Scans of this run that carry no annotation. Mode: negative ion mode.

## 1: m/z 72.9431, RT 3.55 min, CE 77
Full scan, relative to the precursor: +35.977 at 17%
44.375,42
44.998,184
52.422,49
72.943,999

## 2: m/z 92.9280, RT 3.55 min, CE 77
57.066,14
65.014,26
86.991,16
92.928,999

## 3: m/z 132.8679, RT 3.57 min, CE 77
42.032,6
46.913,6
71.018,6
81.944,6
86.069,15
97.931,9
107.036,14
110.942,7
132.868,999

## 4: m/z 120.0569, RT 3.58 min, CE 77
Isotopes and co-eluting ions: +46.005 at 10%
61.988,382
71.065,46
79.957,670
89.024,62
91.059,82
120.057,999

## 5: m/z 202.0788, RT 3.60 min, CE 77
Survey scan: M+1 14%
80.040,812
121.088,917
128.951,999
132.119,820
139.123,777
175.191,840

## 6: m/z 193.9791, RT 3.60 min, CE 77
51.998,37
70.946,999
79.047,39
85.041,39
87.973,210
119.119,44
153.878,38

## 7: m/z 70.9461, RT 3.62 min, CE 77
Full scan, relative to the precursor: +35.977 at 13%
41.003,222
41.904,40
43.019,52
49.798,47
50.145,41
70.946,999

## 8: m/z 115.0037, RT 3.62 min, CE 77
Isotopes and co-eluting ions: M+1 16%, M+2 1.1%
41.003,110
42.007,39
43.010,29
43.019,77
44.998,94
53.003,11
59.014,13
68.996,48
71.014,999
71.050,12
72.017,19
87.009,53
115.004,270

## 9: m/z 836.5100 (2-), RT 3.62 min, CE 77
193.979,535
195.976,828
301.983,670
302.981,507
303.980,555
328.484,587
329.483,999
330.481,724
356.982,537
409.986,684
462.989,770
464.985,563
490.489,705
515.992,510

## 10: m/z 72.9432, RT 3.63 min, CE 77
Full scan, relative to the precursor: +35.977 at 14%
40.505,37
44.998,255
45.250,37
54.556,37
59.113,43
65.670,41
72.943,999

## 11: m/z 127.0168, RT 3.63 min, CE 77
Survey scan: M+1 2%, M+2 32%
41.999,999
60.995,148
62.981,158
72.943,177
83.051,159
127.015,614

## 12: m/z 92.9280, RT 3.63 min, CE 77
65.015,44
65.999,30
92.928,999

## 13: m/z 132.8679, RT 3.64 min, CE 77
104.976,5
107.036,8
121.158,5
132.868,999

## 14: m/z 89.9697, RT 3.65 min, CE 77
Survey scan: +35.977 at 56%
43.019,488
44.022,999
48.051,276
72.943,609

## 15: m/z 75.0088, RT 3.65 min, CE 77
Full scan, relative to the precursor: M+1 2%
72.993,11
75.009,999

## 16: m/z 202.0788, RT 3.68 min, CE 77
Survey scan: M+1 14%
47.006,776
116.893,793
153.037,999
192.795,993

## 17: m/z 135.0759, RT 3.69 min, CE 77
65.015,85
66.010,49
92.025,103
99.926,518
108.040,54
109.942,72
135.076,999

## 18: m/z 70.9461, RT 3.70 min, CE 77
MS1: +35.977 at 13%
40.913,38
41.003,464
43.019,172
46.946,35
53.003,258
59.926,37
60.091,36
63.018,36
68.998,50
70.946,999

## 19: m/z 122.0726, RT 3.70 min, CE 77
43.010,53
61.021,999
122.073,392

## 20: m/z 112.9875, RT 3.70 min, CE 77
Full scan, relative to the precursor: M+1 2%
40.019,26
41.003,45
41.999,29
68.996,999
84.993,14
112.985,145

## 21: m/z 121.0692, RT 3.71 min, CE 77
43.010,50
60.017,88
61.021,999
121.069,79

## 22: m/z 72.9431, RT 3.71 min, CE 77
40.909,111
44.998,616
51.021,105
54.976,120
72.943,999

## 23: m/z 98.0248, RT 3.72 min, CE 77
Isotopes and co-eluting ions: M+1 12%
61.988,10
98.025,999

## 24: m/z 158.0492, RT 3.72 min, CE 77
41.999,59
45.994,32
59.014,87
61.021,39
61.988,999
67.026,26
73.983,31
92.111,30
101.986,29
114.920,505
122.073,44

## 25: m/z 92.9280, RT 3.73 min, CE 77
57.897,11
65.014,17
92.928,999

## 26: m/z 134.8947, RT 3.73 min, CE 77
61.988,8
65.015,7
66.010,16
92.026,14
99.926,116
107.050,5
108.040,7
134.895,999

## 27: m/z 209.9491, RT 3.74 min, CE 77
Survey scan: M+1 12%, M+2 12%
61.988,999
79.957,11
152.002,25
209.949,297

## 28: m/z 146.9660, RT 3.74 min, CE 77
45.993,32
61.988,999
146.966,16

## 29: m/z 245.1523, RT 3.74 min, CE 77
59.014,397
61.988,839
92.928,999
133.918,220
134.048,236
135.946,198
137.941,218
148.181,189
150.887,239
180.990,442
230.008,247

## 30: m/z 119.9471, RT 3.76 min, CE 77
45.993,28
60.017,16
61.021,13
61.988,999
79.957,81
119.947,59

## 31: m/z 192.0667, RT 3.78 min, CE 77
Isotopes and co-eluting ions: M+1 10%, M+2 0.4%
74.025,999
192.067,21

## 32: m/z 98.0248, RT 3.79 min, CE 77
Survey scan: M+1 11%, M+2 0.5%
98.025,999

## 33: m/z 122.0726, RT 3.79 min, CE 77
43.010,56
61.021,999
61.988,111
79.957,191
94.981,91
122.073,390

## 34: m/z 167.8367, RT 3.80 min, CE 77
41.999,28
57.982,15
81.926,17
97.982,23
124.993,26
132.868,999
150.127,16
167.837,209

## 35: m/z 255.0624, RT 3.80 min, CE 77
57.976,93
61.988,315
79.958,148
80.965,736
80.968,98
119.050,123
135.045,133
163.007,169
163.040,379
181.051,999
198.955,113
219.845,187
225.078,165
237.078,327

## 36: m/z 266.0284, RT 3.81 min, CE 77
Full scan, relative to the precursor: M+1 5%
59.014,14
61.988,999
72.993,17
119.050,22
134.048,19
135.045,51
163.040,81
181.051,293
266.029,17

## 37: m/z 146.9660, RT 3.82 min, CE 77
45.993,28
61.988,999
146.966,15

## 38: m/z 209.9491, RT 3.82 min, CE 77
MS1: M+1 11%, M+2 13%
61.988,999
209.949,251

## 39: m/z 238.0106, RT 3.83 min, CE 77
59.014,200
61.988,178
72.993,37
78.959,33
80.965,66
119.050,57
135.045,139
153.982,63
161.046,35
163.040,253
179.057,87
181.051,999
203.033,44
223.028,32

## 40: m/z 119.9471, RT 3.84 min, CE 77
45.993,32
61.988,999
79.957,70
119.947,56

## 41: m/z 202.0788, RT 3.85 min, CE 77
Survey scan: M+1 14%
59.014,999
61.988,189
69.937,67
105.136,58
144.870,75
158.870,74
171.065,61
174.992,66

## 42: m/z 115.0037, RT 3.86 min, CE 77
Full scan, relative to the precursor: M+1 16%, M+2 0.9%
41.003,141
42.007,24
43.010,23
43.019,111
44.998,103
53.003,13
71.014,999
71.050,11
72.017,12
87.009,36
115.004,438

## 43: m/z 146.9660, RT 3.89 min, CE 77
45.993,31
61.988,999
146.966,18

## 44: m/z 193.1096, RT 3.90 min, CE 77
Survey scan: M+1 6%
61.988,49
78.959,24
104.090,56
121.049,26
121.089,226
130.106,42
135.981,24
146.100,23
146.864,98
148.116,222
150.948,25
163.027,20
176.022,20
193.110,999

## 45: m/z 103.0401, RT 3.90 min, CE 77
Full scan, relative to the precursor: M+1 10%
57.035,578
58.038,81
59.014,177
103.040,999

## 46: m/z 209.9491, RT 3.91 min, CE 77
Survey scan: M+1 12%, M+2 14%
61.988,999
209.949,265

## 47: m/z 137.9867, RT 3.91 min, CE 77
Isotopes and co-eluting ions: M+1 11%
41.999,11
59.014,376
63.963,12
76.023,103
79.957,45
82.961,12
95.935,999
96.942,64

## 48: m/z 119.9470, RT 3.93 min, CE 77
45.993,28
61.988,999
79.957,72
119.947,54

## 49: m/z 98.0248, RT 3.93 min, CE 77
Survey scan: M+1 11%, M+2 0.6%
71.014,6
98.025,999

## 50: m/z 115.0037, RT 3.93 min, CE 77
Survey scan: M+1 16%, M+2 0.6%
41.003,117
43.019,77
44.998,96
53.003,12
71.014,999
72.017,13
87.009,34
115.004,412

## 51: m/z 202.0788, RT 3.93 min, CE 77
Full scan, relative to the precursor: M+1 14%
59.014,999
61.988,190
67.922,56
106.066,55
118.156,60
137.941,61
159.034,63

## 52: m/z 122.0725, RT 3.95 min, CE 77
41.999,30
42.060,14
43.010,62
45.993,14
61.021,999
61.988,527
64.970,32
75.064,20
76.040,98
79.957,878
94.030,36
94.981,334
98.975,14
122.073,492

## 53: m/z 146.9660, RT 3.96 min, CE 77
45.993,32
61.988,999
146.966,15

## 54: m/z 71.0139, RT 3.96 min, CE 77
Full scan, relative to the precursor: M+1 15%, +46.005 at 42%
41.003,193
41.998,23
42.847,13
43.019,85
44.998,49
51.108,13
55.767,12
64.352,12
71.014,999

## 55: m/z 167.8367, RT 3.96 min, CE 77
40.068,28
87.985,29
103.886,24
132.868,999
167.837,214

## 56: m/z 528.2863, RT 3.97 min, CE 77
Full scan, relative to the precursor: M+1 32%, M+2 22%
61.988,140
78.959,431
93.053,34
152.996,59
168.043,32
224.069,219
227.261,30
242.079,61
253.217,999
254.221,79
255.235,650
362.806,33
478.294,208
480.307,272

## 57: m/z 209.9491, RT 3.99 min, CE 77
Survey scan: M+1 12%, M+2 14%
61.988,999
209.949,263

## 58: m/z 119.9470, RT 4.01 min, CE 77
45.993,19
59.014,329
61.988,999
76.040,102
79.957,51
119.947,67

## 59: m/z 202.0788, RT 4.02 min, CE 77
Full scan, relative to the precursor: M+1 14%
59.014,999
61.018,56
61.988,296
159.033,60
187.100,45

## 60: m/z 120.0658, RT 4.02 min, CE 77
45.994,16
59.014,269
61.988,999
75.036,16
76.040,93
79.957,36
120.066,94

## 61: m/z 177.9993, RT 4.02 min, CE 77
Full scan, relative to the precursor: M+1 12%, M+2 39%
56.944,126
61.988,999
92.928,285
119.947,345

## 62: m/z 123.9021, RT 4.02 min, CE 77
41.999,40
61.988,26
78.044,40
79.957,55
94.030,26
95.980,16
123.902,999

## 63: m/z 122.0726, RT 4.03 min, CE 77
45.026,14
58.029,47
61.021,137
61.988,83
74.024,13
76.040,999
79.957,105
94.981,48
122.073,335

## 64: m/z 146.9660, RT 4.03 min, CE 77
45.993,32
61.988,999
146.966,13

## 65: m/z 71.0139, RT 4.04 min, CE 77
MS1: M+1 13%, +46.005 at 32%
41.003,251
43.019,100
44.014,17
44.365,12
44.998,51
51.195,14
53.003,23
57.692,15
57.905,15
64.838,12
71.014,999

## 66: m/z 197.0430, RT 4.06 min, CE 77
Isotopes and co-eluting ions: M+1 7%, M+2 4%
45.994,28
58.997,13
61.988,999
76.970,30
134.048,23
134.865,97
177.139,13
178.984,66

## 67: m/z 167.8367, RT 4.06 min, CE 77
41.999,42
44.067,32
66.010,42
130.917,38
132.868,999
167.836,192

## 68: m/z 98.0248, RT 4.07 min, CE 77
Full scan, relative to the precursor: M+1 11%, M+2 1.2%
52.019,5
98.025,999

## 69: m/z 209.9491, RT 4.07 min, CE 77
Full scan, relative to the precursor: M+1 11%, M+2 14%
61.988,999
209.949,256

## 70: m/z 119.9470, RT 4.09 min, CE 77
45.993,40
61.988,999
79.957,25
119.947,83

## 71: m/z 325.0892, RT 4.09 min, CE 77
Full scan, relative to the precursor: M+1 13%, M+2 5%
61.988,999

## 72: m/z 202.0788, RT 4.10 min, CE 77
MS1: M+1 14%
59.014,999
61.988,261
95.052,47
174.993,56

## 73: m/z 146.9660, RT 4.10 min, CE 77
45.993,30
61.988,999
146.966,12

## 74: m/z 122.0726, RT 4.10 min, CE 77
41.998,24
43.010,38
45.993,25
56.991,22
59.014,39
61.021,937
61.988,916
64.971,32
76.040,286
79.957,999
94.030,34
94.981,452
112.091,23
122.073,521

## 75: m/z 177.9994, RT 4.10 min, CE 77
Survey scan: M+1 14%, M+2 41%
47.952,111
61.988,999
78.959,121
80.955,105
92.928,265
110.975,113
119.947,327
120.970,93
126.025,114

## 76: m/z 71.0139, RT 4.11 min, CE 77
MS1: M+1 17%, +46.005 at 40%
41.003,214
41.153,17
43.019,88
43.479,14
44.998,32
49.443,14
50.279,15
52.775,13
53.003,14
71.014,999

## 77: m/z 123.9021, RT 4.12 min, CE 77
41.999,32
79.958,39
94.030,18
94.981,18
95.023,15
96.046,15
123.902,999

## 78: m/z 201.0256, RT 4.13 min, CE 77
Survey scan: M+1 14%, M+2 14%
59.014,999
61.988,124
157.036,61
159.015,15
201.025,101

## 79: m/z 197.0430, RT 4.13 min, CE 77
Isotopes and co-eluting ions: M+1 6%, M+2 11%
45.993,24
61.988,999
74.896,12
76.970,34
101.870,13
126.056,26
134.048,21
134.865,76
162.840,31
178.984,51

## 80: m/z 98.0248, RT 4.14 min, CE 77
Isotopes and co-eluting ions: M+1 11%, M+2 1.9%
61.988,9
98.025,999

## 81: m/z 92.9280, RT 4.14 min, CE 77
48.949,60
65.014,124
65.999,85
92.928,999

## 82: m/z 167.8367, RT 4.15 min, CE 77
66.010,34
103.112,30
132.868,999
167.837,187

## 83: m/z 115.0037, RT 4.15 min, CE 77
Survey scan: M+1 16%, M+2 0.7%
41.003,122
43.019,99
44.998,99
53.003,11
71.014,999
72.017,17
87.009,40
115.004,430

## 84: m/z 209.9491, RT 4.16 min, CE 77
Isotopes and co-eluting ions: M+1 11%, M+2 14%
61.988,999
78.959,19
152.996,14
209.949,256

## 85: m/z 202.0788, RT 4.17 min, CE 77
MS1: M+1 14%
48.015,44
59.014,999
60.017,47
61.988,151
113.881,48
164.077,44
174.992,56

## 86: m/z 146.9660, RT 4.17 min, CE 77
45.993,31
61.988,999
146.966,16

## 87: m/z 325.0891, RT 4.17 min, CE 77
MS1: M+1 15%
61.988,999

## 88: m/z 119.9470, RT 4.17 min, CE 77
40.964,13
45.993,39
50.951,14
61.988,999
79.958,62
119.947,76

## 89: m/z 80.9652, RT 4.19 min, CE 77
63.962,9
80.965,999

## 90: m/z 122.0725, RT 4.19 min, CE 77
41.999,21
43.010,31
44.998,25
59.014,24
61.021,835
61.988,388
64.970,24
75.064,23
76.040,253
79.957,999
94.030,51
94.981,454
105.962,22
122.073,389

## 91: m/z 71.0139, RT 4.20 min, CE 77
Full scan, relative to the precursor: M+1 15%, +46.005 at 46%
40.354,18
40.510,20
41.003,231
43.019,99
44.998,50
45.862,18
47.441,22
47.653,18
50.034,18
51.489,23
57.807,22
60.866,21
62.278,18
71.014,999

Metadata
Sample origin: Mus musculus
Acquired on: Thermo orbitrap exploris 240
Preparation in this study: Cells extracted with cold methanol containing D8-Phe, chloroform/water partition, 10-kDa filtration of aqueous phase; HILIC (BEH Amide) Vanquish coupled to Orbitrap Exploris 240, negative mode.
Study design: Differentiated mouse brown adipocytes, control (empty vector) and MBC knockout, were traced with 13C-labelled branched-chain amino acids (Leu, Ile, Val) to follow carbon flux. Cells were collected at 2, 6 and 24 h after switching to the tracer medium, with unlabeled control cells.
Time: 24 h
Treatment: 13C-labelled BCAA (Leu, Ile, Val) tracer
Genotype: control (empty vector)
Material: differentiated brown adipocytes
Dataset: 13C BCAA tracing in differentiated brown adipocyte
